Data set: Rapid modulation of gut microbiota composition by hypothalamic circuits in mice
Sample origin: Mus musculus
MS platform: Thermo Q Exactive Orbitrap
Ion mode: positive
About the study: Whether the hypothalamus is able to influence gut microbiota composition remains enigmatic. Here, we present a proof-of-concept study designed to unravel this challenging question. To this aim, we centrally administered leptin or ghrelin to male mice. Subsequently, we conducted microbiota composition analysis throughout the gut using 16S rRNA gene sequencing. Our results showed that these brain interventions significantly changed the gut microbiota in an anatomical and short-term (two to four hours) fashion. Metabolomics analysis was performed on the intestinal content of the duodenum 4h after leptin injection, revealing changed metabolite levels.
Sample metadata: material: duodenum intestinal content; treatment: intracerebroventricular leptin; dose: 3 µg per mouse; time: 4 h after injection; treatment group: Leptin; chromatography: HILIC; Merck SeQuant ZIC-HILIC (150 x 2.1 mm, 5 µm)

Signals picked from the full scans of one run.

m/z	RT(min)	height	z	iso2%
90.0549	26.57	1.6e6	-	-
130.0862	26.57	9.9e5	-	-
116.0705	26.57	9.0e5	-	-
130.1590	26.57	8.8e5	-	-
79.0291	26.57	5.6e5	-	-
137.0457	26.57	5.5e5	-	-
67.0418	26.57	4.1e5	-	-
96.0637	26.57	3.9e5	-	-
76.0393	26.57	3.8e5	-	-
199.9752	26.57	2.8e5	-	-
66.0340	26.57	2.4e5	1	-
165.9253	26.57	1.6e5	-	-
241.0015	26.57	1.6e5	-	-
277.9216	26.57	9.0e4	-	-
82.0526	26.57	7.3e4	-	-
96.0573	26.57	6.2e4	-	-
167.9224	26.57	5.4e4	-	-
266.8765	26.57	4.4e4	-	-
199.9170	26.57	3.9e4	-	-
180.0217	26.57	3.6e4	-	-
138.9952	26.67	8.3e4	-	-
83.0578	26.73	4.2e5	-	-
208.9182	26.73	1.6e5	-	-
90.0549	26.89	1.5e6	-	-
148.9933	26.89	6.7e5	-	-
104.0705	26.89	3.8e5	-	-
106.0457	26.89	1.3e5	-	-
223.8838	26.89	4.5e4	-	-
116.0705	26.94	8.7e5	-	-
96.0636	26.94	4.2e5	-	-
60.0446	26.94	3.0e5	-	-
60.0810	26.94	2.2e5	-	-
83.0806	26.94	2.0e5	-	-
240.9434	26.94	5.4e4	-	-
85.0760	26.94	4.1e4	-	-
252.8997	26.94	2.8e4	-	-
82.0481	27.05	8.0e5	-	-
141.1133	27.05	3.4e5	-	-
82.0526	27.10	7.8e4	-	-
114.0703	27.10	5.0e4	-	-
130.0862	27.21	1.0e6	-	-
84.0807	27.21	7.1e5	-	-
95.0635	27.21	5.2e4	-	-
116.0705	27.26	8.8e5	-	-
96.0636	27.26	4.2e5	-	-
72.0808	27.26	2.8e5	-	-
107.9667	27.42	1.3e6	-	-
79.0291	27.42	6.1e5	-	-
76.0393	27.42	3.8e5	-	-
104.0705	27.42	3.5e5	-	-
82.0526	27.48	7.1e4	-	-
172.1078	27.48	2.8e4	-	-
137.0457	27.53	5.8e5	-	-
83.0579	27.53	5.4e5	-	-
96.0636	27.53	4.7e5	-	-
81.0423	27.53	1.5e5	-	-
224.8920	27.53	3.2e4	-	-
400.2950	27.53	3.0e4	-	-
66.0340	27.58	2.3e5	-	-
181.8992	27.58	7.1e4	-	-
81.0251	27.58	6.1e4	-	-
114.0623	27.58	6.0e4	-	-
131.5335	27.58	3.3e4	-	-
84.0807	27.63	1.1e6	-	-
76.0393	27.63	3.7e5	-	-
110.0599	27.63	4.9e4	-	-
80.0325	27.63	3.2e4	-	-
307.8022	27.63	3.0e4	-	-
94.0525	27.69	5.3e5	-	-
72.0808	27.69	3.2e5	-	-
74.0600	27.69	2.4e5	-	-
82.0526	27.69	7.4e4	-	-
249.8437	27.69	4.7e4	-	-
142.1168	27.69	2.8e4	-	-
189.8882	27.74	5.1e4	-	-
60.0446	27.80	4.8e5	-	-
83.0802	27.80	2.0e5	-	-
130.1590	27.85	7.4e5	-	-
67.0418	27.85	4.1e5	-	-
230.9147	27.85	1.9e5	-	-
232.9114	27.85	1.2e5	-	-
211.9518	27.85	5.1e4	-	-
191.9620	27.85	4.0e4	-	-
208.1191	27.85	3.6e4	-	-
308.0905	27.85	2.9e4	-	-
130.0862	27.90	1.4e6	-	-
74.0964	27.90	1.2e6	-	-
94.0525	27.90	5.5e5	-	-
88.0756	27.90	5.3e5	-	-
174.9532	27.90	1.0e5	-	-
95.0635	27.90	6.4e4	-	-
96.0573	27.90	6.3e4	-	-
110.0599	27.90	3.9e4	-	-
123.0552	27.96	8.7e5	-	-
137.0457	27.96	5.6e5	-	-
96.0636	27.96	4.7e5	-	-
104.0705	27.96	3.9e5	-	-
62.0603	27.96	3.6e5	-	-
305.8052	27.96	2.8e4	-	-
116.0705	28.01	1.2e6	-	-
107.9667	28.01	1.1e6	-	-
79.0291	28.01	6.3e5	-	-
76.0393	28.01	5.2e5	-	-
60.0810	28.01	2.2e5	-	-
247.8467	28.01	6.0e4	-	-
192.1017	28.01	3.0e4	-	-
60.0446	28.06	5.9e5	-	-
83.0659	28.06	1.2e5	-	-
83.0687	28.12	6.7e4	-	-
95.0572	28.12	6.4e4	-	-
210.1123	28.12	3.4e4	-	-
74.0964	28.17	1.1e6	-	-
130.1590	28.17	9.6e5	-	-
137.0457	28.17	6.5e5	-	-
79.9898	28.17	4.5e5	-	-
172.9562	28.17	3.1e5	-	-
81.0496	28.17	3.9e4	-	-
209.1382	28.17	3.3e4	-	-
206.1538	28.17	2.9e4	-	-
181.0718	28.17	2.8e4	-	-
81.0475	28.22	1.5e5	-	-
81.0640	28.22	6.1e4	-	-
114.0622	28.22	5.6e4	-	-
84.0442	28.28	5.6e4	-	-
191.8852	28.28	3.4e4	-	-
105.0424	28.33	1.4e6	-	-
67.0418	28.33	3.9e5	-	-
81.0471	28.33	1.3e5	-	-
215.9791	28.33	9.4e4	-	-
82.0527	28.33	8.1e4	-	-
83.0792	28.39	5.9e4	-	-
110.5218	28.39	2.9e4	-	-
130.0862	28.49	1.5e6	-	-
108.0681	28.49	6.2e5	-	-
213.9827	28.49	3.3e5	-	-
110.0599	28.49	3.5e4	-	-
83.0393	28.55	1.7e5	-	-
64.0161	28.60	1.1e6	-	-
84.0441	28.65	7.9e4	-	-
96.0573	28.65	6.6e4	-	-
130.1590	28.71	7.1e5	-	-
88.0756	28.71	5.0e5	-	-
61.0399	28.71	4.7e5	-	-
96.0636	28.71	4.5e5	-	-
72.0808	28.71	3.6e5	-	-
83.0403	28.71	3.4e5	-	-
101.0790	28.71	1.7e5	-	-
114.0618	28.71	6.2e4	-	-
256.2631	28.71	4.0e4	-	-
280.2630	28.71	3.2e4	-	-
84.0574	28.76	9.3e5	-	-
67.0418	28.76	4.0e5	1	-
79.9898	28.76	3.6e5	-	-
83.0804	28.76	1.3e5	-	-
113.0344	28.81	3.3e4	-	-
425.3368	28.81	2.8e4	-	-
116.0705	28.87	1.3e6	-	-
83.0806	28.87	3.2e5	-	-
110.0200	28.87	2.3e5	-	-
84.0442	28.92	9.4e4	-	-
81.0256	28.92	5.6e4	-	-
110.0594	28.92	3.8e4	-	-
170.9609	28.92	3.0e4	-	-
201.8649	28.92	2.8e4	-	-
137.0457	28.97	5.7e5	-	-
88.0756	28.97	5.4e5	-	-
83.0814	28.97	1.9e5	-	-
81.0422	28.97	1.3e5	-	-
83.0481	28.97	4.6e4	-	-
111.0201	28.97	2.8e4	-	-
60.0446	29.03	8.0e5	-	-
72.0808	29.03	3.6e5	-	-
182.0091	29.08	3.2e4	-	-
263.0240	29.08	2.8e4	-	-
85.0606	29.14	5.3e4	-	-
782.5670	29.19	3.4e4	-	-
409.3136	29.19	2.8e4	-	-
62.0603	29.24	2.3e5	-	-
85.0840	29.24	2.1e5	-	-
82.0527	29.24	8.0e4	-	-
102.0913	29.30	8.0e5	1	-
83.0806	29.30	3.3e5	-	-
84.0442	29.30	8.3e4	-	-
758.5673	29.30	5.8e4	1	-
369.3510	29.30	5.4e4	-	-
786.5984	29.30	4.0e4	-	-
74.0964	29.35	8.7e5	-	-
88.0392	29.35	6.9e5	-	-
61.0399	29.35	4.4e5	-	-
76.0393	29.35	3.7e5	-	-
102.0662	29.35	9.0e4	-	-
83.0719	29.35	5.7e4	-	-
114.0703	29.35	5.0e4	-	-
83.0741	29.35	4.5e4	-	-
205.8623	29.35	3.6e4	-	-
310.3100	29.35	3.4e4	-	-
110.0599	29.40	2.9e4	-	-
116.0705	29.56	1.3e6	-	-
108.0681	29.56	6.3e5	-	-
137.0457	29.56	5.1e5	-	-
76.0393	29.62	3.7e5	-	-
83.0804	29.62	2.3e5	-	-
95.0631	29.62	4.6e4	-	-
74.0964	29.67	8.0e5	-	-
82.0526	29.67	7.5e4	-	-
64.0161	29.88	8.4e5	-	-
116.0706	29.94	1.3e6	-	-
84.0807	29.94	1.3e6	-	-
74.0964	29.94	8.9e5	-	-
79.0291	29.94	5.2e5	-	-
79.9898	29.94	3.9e5	-	-
82.0526	29.94	7.3e4	-	-
114.0706	29.94	4.2e4	-	-
96.0637	29.99	4.8e5	-	-
81.0422	30.05	1.1e5	-	-
81.0648	30.05	5.0e4	-	-
83.0578	30.10	4.2e5	-	-
96.0573	30.10	6.6e4	-	-
82.0526	30.15	7.6e4	-	-
116.0705	30.21	1.4e6	-	-
88.0756	30.21	5.1e5	-	-
104.0705	30.21	3.0e5	-	-
88.0392	30.26	9.3e5	-	-
137.0457	30.26	5.3e5	-	-
114.0624	30.31	5.3e4	-	-
105.0423	30.37	1.0e6	-	-
88.0756	30.42	4.6e5	-	-
84.0807	30.48	1.2e6	-	-
79.0291	30.48	4.5e5	-	-
137.0457	30.53	4.4e5	-	-
96.0637	30.53	4.1e5	-	-
82.0526	30.53	6.1e4	-	-
83.0630	30.59	2.9e5	-	-
76.0393	30.64	3.1e5	-	-
96.0573	30.64	5.2e4	-	-
130.1590	30.75	7.6e5	-	-
84.0574	30.85	4.5e5	-	-
60.0810	30.85	1.9e5	-	-
82.0481	30.91	6.4e5	-	-
110.0600	30.91	3.0e4	-	-
130.1590	30.96	9.1e5	-	-
146.9802	30.96	8.8e5	-	-
74.0964	30.96	8.5e5	-	-
96.0572	30.96	5.1e4	-	-
151.0614	31.02	1.1e6	-	-
137.0457	31.02	4.9e5	-	-
96.0636	31.02	4.2e5	-	-
82.0526	31.02	7.0e4	-	-
108.0574	31.02	6.6e4	-	-
116.0705	31.07	1.4e6	-	-
88.0756	31.07	5.3e5	-	-
115.0699	31.07	2.7e5	-	-
61.0399	31.07	2.1e5	-	-
98.0712	31.07	7.2e4	-	-
84.0442	31.12	8.1e4	-	-
83.0630	31.18	4.0e5	-	-
60.0447	31.18	3.1e5	-	-
83.0806	31.18	1.5e5	-	-
105.0424	31.23	9.9e5	-	-
79.9898	31.28	3.9e5	-	-
96.0574	31.28	5.7e4	-	-
114.0629	31.28	4.6e4	-	-
84.0807	31.34	1.3e6	-	-
84.0573	31.34	5.1e5	-	-
61.0399	31.34	1.9e5	-	-
81.0649	31.44	3.3e4	-	-
103.9551	31.50	8.4e4	-	-
146.9802	31.61	1.1e6	-	-
130.1590	31.61	9.7e5	-	-
108.0681	31.61	6.0e5	-	-
88.0756	31.61	5.1e5	-	-
60.0447	31.61	3.6e5	-	-
84.0574	31.66	5.1e5	-	-
102.0913	31.66	3.4e5	-	-
83.0809	31.77	1.7e5	-	-
84.0807	31.82	1.2e6	-	-
151.0614	31.82	1.1e6	-	-
130.1590	31.82	1.0e6	-	-
76.0394	31.82	3.0e5	-	-
98.0713	31.93	1.7e5	-	-
101.0709	31.93	1.3e5	-	-
85.0760	31.93	9.0e4	-	-
97.0760	31.93	7.8e4	-	-
110.0713	31.93	6.0e4	-	-
73.0761	31.93	5.4e4	-	-
137.0822	31.93	5.0e4	-	-
84.0807	31.98	1.2e6	-	-
67.0418	32.04	2.8e5	-	-
81.0472	32.04	1.3e5	-	-
82.0526	32.04	7.3e4	-	-
114.0704	32.04	4.0e4	-	-
62.0603	32.14	1.6e5	-	-
76.0393	32.20	2.7e5	-	-
74.0965	32.25	8.5e5	-	-
83.0629	32.25	3.9e5	-	-
90.0549	32.30	1.5e6	-	-
146.9803	32.30	1.3e6	-	-
84.0807	32.30	1.2e6	-	-
67.0418	32.30	2.8e5	-	-
96.0637	32.36	4.4e5	-	-
79.9898	32.36	3.7e5	-	-
60.0447	32.36	3.4e5	-	-
61.0399	32.36	2.1e5	-	-
60.0810	32.36	1.9e5	-	-
116.0706	32.41	1.4e6	-	-
83.0797	32.41	8.8e4	-	-
96.0574	32.41	5.6e4	-	-
84.0807	32.47	1.3e6	-	-
84.0574	32.47	4.9e5	-	-
94.0525	32.47	4.4e5	-	-
74.0964	32.52	8.5e5	-	-
88.0756	32.52	5.7e5	-	-
76.0393	32.52	3.0e5	-	-
61.0399	32.52	1.9e5	-	-
82.0481	32.57	6.8e5	-	-
83.0806	32.63	1.7e5	-	-
82.0526	32.68	9.1e4	-	-
